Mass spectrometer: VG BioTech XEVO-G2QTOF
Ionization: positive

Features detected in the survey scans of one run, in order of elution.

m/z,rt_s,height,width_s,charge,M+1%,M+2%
355.096,174,3.6e2,10,-,-,-
123.044,174,2.6e2,10,-,-,-
181.087,174,2.5e2,7,-,-,-
707.178,175,5.9e2,7,-,-,-
472.246,175,4.7e2,6,-,-,-
705.165,175,2.6e2,7,-,-,-
710.185,175,2.5e2,8,-,-,-
659.136,175,2.0e2,7,-,-,-
693.156,175,1.8e2,12,-,-,-
169.978,176,3.2e2,11,-,-,-
225.113,176,1.7e2,6,-,-,-
199.983,176,1.5e2,9,-,-,-
183.065,177,8.2e2,4,-,-,-
387.141,177,3.9e2,22,2,73,-
514.198,177,2.9e2,7,-,-,-
404.170,177,2.0e2,8,-,-,-
325.093,178,6.8e2,10,-,-,-
490.181,178,2.8e2,6,-,-,-
141.960,178,2.5e2,4,-,-,-
603.219,179,3.1e2,11,-,-,-
840.315,179,2.8e2,13,-,-,-
389.158,179,3.7e2,9,-,-,-
139.038,179,3.6e2,8,-,-,-
177.051,179,3.0e2,5,-,-,-
158.004,179,2.6e2,11,-,-,-
490.163,179,2.4e2,13,-,-,-
182.983,179,2.1e2,20,-,-,-
169.086,179,1.8e2,7,-,-,-
693.178,179,1.7e2,13,-,-,-
601.199,179,1.5e2,10,-,-,-
404.161,179,1.3e2,14,-,-,-
660.153,181,5.5e2,10,-,-,-
330.137,181,3.1e2,9,-,-,-
182.987,181,2.4e2,10,-,-,-
111.022,181,2.1e2,11,-,-,-
219.174,181,2.1e2,9,-,-,-
153.126,181,2.0e2,7,-,-,-
515.111,181,1.4e2,8,-,-,-
130.158,182,5.4e2,5,-,-,-
151.076,182,3.0e2,9,-,-,-
141.957,182,2.8e2,29,-,-,-
138.057,182,2.8e2,7,-,-,-
502.258,182,1.9e2,3,-,-,-
130.049,182,1.6e2,7,-,-,-
171.993,182,1.4e2,6,-,-,-
605.249,182,1.3e2,5,-,-,-
854.342,183,2.8e2,6,-,-,-
309.099,184,2.4e2,10,-,-,-
822.291,184,1.5e2,14,-,-,-
707.189,185,8.1e2,7,1,22,-
179.033,185,7.5e2,7,-,-,-
515.119,185,5.3e2,8,-,-,-
181.086,185,3.5e2,10,-,-,-
270.006,185,3.0e2,8,-,-,-
205.101,185,2.1e2,9,-,-,-
454.017,185,1.9e2,9,-,-,-
148.061,185,1.8e2,15,-,-,-
129.054,185,1.5e2,18,-,-,-
111.042,185,1.5e2,14,-,-,-
361.096,186,3.6e2,13,-,-,-
135.045,186,2.6e2,7,-,-,-
709.212,186,2.0e2,8,-,-,-
466.193,186,1.7e2,10,-,-,-
202.122,189,9.0e2,6,-,-,-
595.152,189,5.8e2,12,-,-,-
426.232,189,2.0e2,5,-,-,-
920.271,189,1.7e2,9,-,-,-
131.051,189,1.4e2,7,-,-,-
322.120,190,6.0e2,7,-,-,-
388.651,190,2.0e2,22,-,-,-
675.205,190,1.5e2,7,-,-,-
498.016,190,1.4e2,9,-,-,-
660.160,191,2.8e2,7,-,-,-
265.159,191,2.3e2,12,-,-,-
186.956,192,2.1e2,6,-,-,-
131.085,193,7.2e2,8,-,-,-
149.096,193,6.3e2,8,-,-,-
145.027,193,4.0e2,7,-,-,-
474.178,193,3.3e2,7,-,-,-
155.069,193,3.3e2,6,-,-,-
163.112,193,2.6e2,10,-,-,-
145.097,193,1.7e2,6,-,-,-
127.077,194,5.7e2,6,-,-,-
661.188,194,1.8e2,7,-,-,-
224.128,194,1.4e2,5,-,-,-
502.257,196,8.0e2,8,-,-,-
145.049,196,7.6e2,5,-,-,-
133.050,196,7.6e2,6,-,-,-
191.109,196,5.9e2,10,-,-,-
163.059,196,5.5e2,5,-,-,-
443.109,196,5.3e2,9,-,-,-
201.161,196,4.0e2,8,-,-,-
322.126,196,3.0e2,10,-,-,-
219.178,196,2.9e2,8,-,-,-
165.091,196,2.3e2,10,-,-,-
169.049,196,1.9e2,9,-,-,-
606.265,196,1.9e2,8,-,-,-
219.169,196,1.8e2,8,-,-,-
388.656,196,1.6e2,12,-,-,-
161.131,196,1.6e2,12,-,-,-
147.118,196,1.6e2,6,-,-,-
235.168,196,1.5e2,8,-,-,-
85.029,197,2.8e2,7,-,-,-
169.087,197,2.2e2,5,-,-,-
158.002,197,2.0e2,10,-,-,-
149.062,197,1.8e2,11,-,-,-
325.137,198,5.0e2,5,-,-,-
406.164,198,4.3e2,10,-,-,-
147.046,198,3.3e2,8,-,-,-
193.048,198,2.4e2,6,-,-,-
486.214,198,2.1e2,7,-,-,-
498.223,199,7.1e2,5,-,-,-
620.238,199,1.6e2,5,-,-,-
112.018,199,1.6e2,14,-,-,-
608.291,200,4.3e2,8,-,-,-
351.159,200,4.3e2,6,-,-,-
169.975,200,2.6e2,23,-,-,-
621.250,200,1.5e2,5,-,-,-
692.154,200,1.4e2,12,-,-,-
182.983,201,2.2e2,7,-,-,-
217.155,201,2.2e2,10,-,-,-
175.147,202,8.0e2,2,-,-,-
427.126,202,4.6e2,8,-,-,-
173.133,202,2.9e2,4,-,-,-
660.185,202,2.5e2,7,-,-,-
137.060,202,1.4e2,18,-,-,-
606.260,202,3.8e2,7,-,-,-
167.106,202,3.6e2,14,-,-,-
147.112,202,1.6e2,12,-,-,-
370.110,204,6.3e2,4,-,-,-
307.092,204,5.5e2,4,-,-,-
398.138,204,3.8e2,5,-,-,-
111.043,204,3.1e2,5,-,-,-
263.140,204,2.9e2,9,-,-,-
154.990,204,2.0e2,8,-,-,-
175.060,205,4.4e2,5,-,-,-
157.050,205,4.4e2,5,-,-,-
207.065,205,3.8e2,6,-,-,-
129.052,205,3.6e2,5,-,-,-
603.216,205,3.3e2,8,-,-,-
658.150,205,2.7e2,15,-,-,-
227.166,205,2.4e2,6,-,-,-
165.093,205,1.7e2,15,-,-,-
342.136,205,1.4e2,10,-,-,-
265.146,205,1.3e2,7,-,-,-
149.023,206,6.6e2,5,-,-,-
308.193,206,3.6e2,8,-,-,-
427.176,206,1.9e2,6,-,-,-
186.951,206,1.7e2,6,-,-,-
500.236,207,7.3e2,9,-,-,-
469.223,207,4.3e2,7,-,-,-
606.278,207,4.0e2,8,-,-,-
603.223,207,3.6e2,6,-,-,-
502.220,207,2.3e2,8,-,-,-
330.137,207,1.3e2,4,-,-,-
151.075,207,3.3e2,5,-,-,-
169.977,207,2.7e2,6,-,-,-
205.099,207,1.7e2,6,-,-,-
365.588,207,1.5e2,4,-,-,-
183.098,207,1.4e2,5,-,-,-
381.223,208,4.7e2,4,-,-,-
334.139,208,3.9e2,4,-,-,-
203.180,208,2.4e2,8,-,-,-
182.986,208,2.3e2,21,-,-,-
171.992,208,1.9e2,10,-,-,-
127.074,208,1.7e2,5,-,-,-
251.142,208,5.2e2,22,-,-,-
456.246,208,4.1e2,3,-,-,-
127.038,208,3.2e2,8,-,-,-
485.103,208,2.8e2,2,-,-,-
186.955,208,2.5e2,11,-,-,-
259.083,208,2.3e2,2,-,-,-
116.071,208,1.7e2,13,-,-,-
189.126,209,4.2e2,5,-,-,-
149.096,209,4.0e2,5,-,-,-
193.122,209,3.6e2,4,-,-,-
163.112,209,3.4e2,7,-,-,-
225.148,209,3.3e2,5,-,-,-
158.001,209,3.1e2,15,-,-,-
949.258,209,2.5e2,4,-,-,-
133.102,209,2.4e2,8,-,-,-
135.118,209,2.3e2,4,-,-,-
203.176,209,1.7e2,7,-,-,-
484.205,209,1.7e2,5,-,-,-
165.089,209,1.6e2,5,-,-,-
306.174,209,1.4e2,7,-,-,-
112.017,209,1.4e2,5,-,-,-
141.054,210,7.1e2,4,-,-,-
161.132,210,3.3e2,6,-,-,-
454.230,210,2.5e2,4,-,-,-
113.059,210,2.4e2,8,-,-,-
151.112,210,2.3e2,7,-,-,-
330.104,210,1.9e2,6,-,-,-
159.117,210,1.7e2,9,-,-,-
186.960,210,1.3e2,4,-,-,-
312.124,211,3.8e2,10,1,26,-
626.299,213,8.4e2,4,-,-,-
175.149,213,3.1e2,5,-,-,-
183.104,213,1.4e2,6,-,-,-
181.050,213,5.7e2,6,-,-,-
355.099,213,3.9e2,5,-,-,-
321.093,213,1.6e2,7,-,-,-
573.233,213,1.3e2,6,-,-,-
115.038,215,8.0e2,3,-,-,-
97.028,215,7.0e2,6,-,-,-
259.080,216,6.1e2,4,-,-,-
121.028,216,5.8e2,5,-,-,-
501.072,216,5.8e2,2,-,-,-
241.071,216,4.4e2,4,-,-,-
293.099,216,4.4e2,10,-,-,-
127.039,216,4.3e2,4,-,-,-
85.028,216,3.4e2,4,-,-,-
133.049,216,3.0e2,6,-,-,-
584.236,216,1.6e2,6,-,-,-
499.245,216,1.5e2,8,-,-,-
469.123,216,4.1e2,4,-,-,-
163.060,216,3.1e2,5,-,-,-
360.115,216,2.7e2,4,-,-,-
176.071,216,1.7e2,11,-,-,-
454.240,216,1.5e2,7,-,-,-
131.085,217,3.3e2,7,-,-,-
148.062,217,2.0e2,10,-,-,-
640.267,217,1.5e2,5,-,-,-
186.961,218,2.7e2,4,-,-,-
191.107,218,2.4e2,5,-,-,-
517.256,218,1.6e2,10,-,-,-
111.984,218,1.5e2,7,-,-,-
688.263,219,8.3e2,5,1,38,-
163.112,219,4.4e2,6,-,-,-
707.278,219,3.9e2,3,-,-,-
151.037,219,2.5e2,7,-,-,-
141.094,219,2.2e2,5,-,-,-
112.017,219,1.4e2,9,-,-,-
113.963,219,1.4e2,5,-,-,-
159.043,220,4.8e2,4,-,-,-
314.137,220,3.3e2,5,-,-,-
169.977,220,3.0e2,6,-,-,-
526.203,220,1.6e2,7,-,-,-
423.104,221,2.1e2,6,-,-,-
660.179,221,1.7e2,5,-,-,-
205.090,222,6.1e2,8,-,-,-
145.030,222,2.6e2,3,-,-,-
171.997,222,1.8e2,7,-,-,-
130.966,222,3.5e2,16,-,-,-
589.240,222,2.1e2,9,-,-,-
105.070,222,1.5e2,3,-,-,-
931.492,222,1.5e2,2,-,-,-
462.234,223,8.5e2,3,-,-,-
172.098,223,4.5e2,4,-,-,-
181.123,223,4.2e2,7,-,-,-
407.075,223,1.8e2,4,-,-,-
575.267,223,1.3e2,5,-,-,-
128.106,223,4.2e2,3,-,-,-
135.117,223,2.0e2,4,-,-,-
144.086,223,1.5e2,4,-,-,-
543.229,224,6.3e2,7,1,38,-
250.633,224,3.9e2,7,-,-,-
169.086,224,2.7e2,5,-,-,-
207.065,224,1.9e2,3,-,-,-
519.190,224,1.9e2,4,-,-,-
589.368,224,1.5e2,4,-,-,-
119.084,225,1.7e2,6,-,-,-
215.130,226,8.8e2,8,-,-,-
117.068,226,7.9e2,9,-,-,-
223.097,226,7.0e2,8,-,-,-
193.051,226,7.0e2,7,-,-,-
177.091,226,5.7e2,8,-,-,-
227.127,226,5.6e2,6,-,-,-
169.049,226,4.5e2,6,-,-,-
109.028,226,3.7e2,6,-,-,-
137.060,226,2.2e2,10,-,-,-
149.095,226,1.7e2,10,-,-,-
223.058,229,9.0e2,7,-,-,-
528.237,229,7.3e2,6,-,-,-
165.055,229,6.9e2,6,-,-,-
217.073,229,6.5e2,7,-,-,-
501.087,229,5.7e2,8,-,-,-
155.106,229,4.6e2,7,-,-,-
590.198,229,4.4e2,8,-,-,-
422.147,229,4.2e2,7,-,-,-
203.179,229,4.1e2,13,-,-,-
197.116,229,3.9e2,14,-,-,-
438.234,229,3.8e2,6,-,-,-
181.050,229,3.2e2,8,-,-,-
139.074,229,2.5e2,9,-,-,-
123.080,229,1.3e2,13,-,-,-
423.154,230,3.0e2,7,-,-,-
601.239,230,2.5e2,10,-,-,-
654.263,230,2.0e2,9,-,-,-
541.212,231,4.5e2,7,-,-,-
167.105,231,3.8e2,7,-,-,-
446.177,231,2.6e2,7,-,-,-
235.167,231,2.4e2,13,-,-,-
544.239,231,2.9e2,13,-,-,-
164.042,231,2.6e2,2,-,-,-
585.222,231,1.4e2,13,-,-,-
606.275,232,8.6e2,8,-,-,-
207.101,232,7.6e2,7,-,-,-
153.128,232,7.1e2,5,-,-,-
169.978,232,1.9e2,16,-,-,-
121.100,232,1.5e2,16,-,-,-
148.060,232,1.5e2,18,-,-,-
325.092,232,1.4e2,18,-,-,-
309.078,233,8.4e2,8,-,-,-
624.284,233,7.2e2,6,-,-,-
467.232,233,6.9e2,9,1,38,-
219.089,233,1.7e2,7,-,-,-
163.111,233,1.6e2,16,-,-,-
583.222,234,5.3e2,7,1,40,-
129.054,234,2.9e2,8,-,-,-
774.259,237,5.8e2,5,-,-,-
233.150,237,1.6e2,9,-,-,-
237.188,237,1.4e2,9,-,-,-
476.202,238,7.2e2,6,-,-,-
608.293,238,5.3e2,10,-,-,-
112.018,238,1.8e2,19,-,-,-
590.278,238,1.7e2,6,-,-,-
163.036,239,4.6e2,10,-,-,-
209.119,239,3.5e2,10,-,-,-
599.210,239,2.5e2,8,-,-,-
608.280,239,2.5e2,8,-,-,-
330.129,239,1.5e2,9,-,-,-
178.061,239,1.4e2,9,-,-,-
135.082,240,4.9e2,9,-,-,-
743.304,240,3.7e2,6,-,-,-
274.105,240,3.1e2,9,-,-,-
499.253,240,2.3e2,13,-,-,-
185.084,240,2.0e2,9,-,-,-
149.096,240,1.6e2,10,-,-,-
137.059,240,1.3e2,4,-,-,-
544.157,241,3.9e2,4,-,-,-
263.147,241,3.4e2,4,-,-,-
503.181,241,1.6e2,4,-,-,-
169.084,241,4.5e2,7,-,-,-
219.100,241,3.8e2,3,-,-,-
233.153,241,2.5e2,8,-,-,-
130.049,241,2.0e2,9,-,-,-
183.100,241,1.8e2,15,-,-,-
551.265,241,1.6e2,14,-,-,-
147.118,241,1.5e2,6,-,-,-
545.171,241,1.5e2,3,-,-,-
111.020,242,4.0e2,35,-,-,-
158.003,242,2.7e2,18,-,-,-
706.268,242,2.1e2,7,-,-,-
585.242,242,1.8e2,8,-,-,-
358.202,242,5.6e2,11,-,-,-
147.042,242,3.8e2,9,-,-,-
217.157,242,3.1e2,23,-,-,-
128.950,242,2.5e2,13,-,-,-
492.189,242,2.1e2,10,-,-,-
375.184,244,8.3e2,7,-,-,-
251.174,244,7.6e2,8,-,-,-
157.999,244,2.5e2,12,-,-,-
173.131,244,2.4e2,11,-,-,-
116.070,244,2.1e2,15,-,-,-
199.150,244,2.0e2,7,-,-,-
151.076,244,1.8e2,8,-,-,-
195.063,244,1.7e2,8,-,-,-
271.205,245,7.1e2,4,-,-,-
950.530,245,6.6e2,4,-,-,-
330.253,245,6.3e2,4,-,-,-
466.100,245,5.6e2,7,-,-,-
123.116,245,4.9e2,4,-,-,-
753.328,245,4.6e2,7,1,57,-
916.498,245,4.0e2,5,-,-,-
231.048,245,3.8e2,9,-,-,-
251.135,245,2.5e2,11,-,-,-
356.183,245,1.6e2,8,-,-,-
325.112,246,8.9e2,7,-,-,-
753.336,246,5.6e2,6,-,-,-
227.126,246,2.0e2,8,-,-,-
451.125,246,2.0e2,7,-,-,-
141.959,246,1.8e2,11,-,-,-
123.080,246,1.7e2,9,-,-,-
203.177,248,4.6e2,8,-,-,-
753.310,248,3.7e2,11,-,-,-
147.114,248,3.3e2,4,-,-,-
754.349,248,1.7e2,13,-,-,-
541.199,248,3.3e2,7,-,-,-
135.118,248,2.3e2,10,-,-,-
161.136,248,2.0e2,18,-,-,-
658.261,248,1.9e2,7,-,-,-
624.279,249,7.5e2,6,-,-,-
175.146,249,7.1e2,7,-,-,-
237.183,249,6.1e2,12,-,-,-
469.248,249,3.4e2,10,-,-,-
340.197,249,2.9e2,7,-,-,-
468.221,249,2.7e2,6,-,-,-
592.271,249,2.1e2,8,-,-,-
186.954,249,1.8e2,5,-,-,-
147.930,249,1.6e2,18,-,-,-
251.161,249,1.5e2,11,-,-,-
102.012,249,1.3e2,8,-,-,-
606.271,250,7.9e2,6,-,-,-
565.206,250,5.3e2,18,-,-,-
181.121,250,2.4e2,17,-,-,-
485.243,250,2.3e2,11,-,-,-
340.188,250,1.7e2,11,-,-,-
473.218,250,1.6e2,9,-,-,-
171.145,250,1.6e2,7,-,-,-
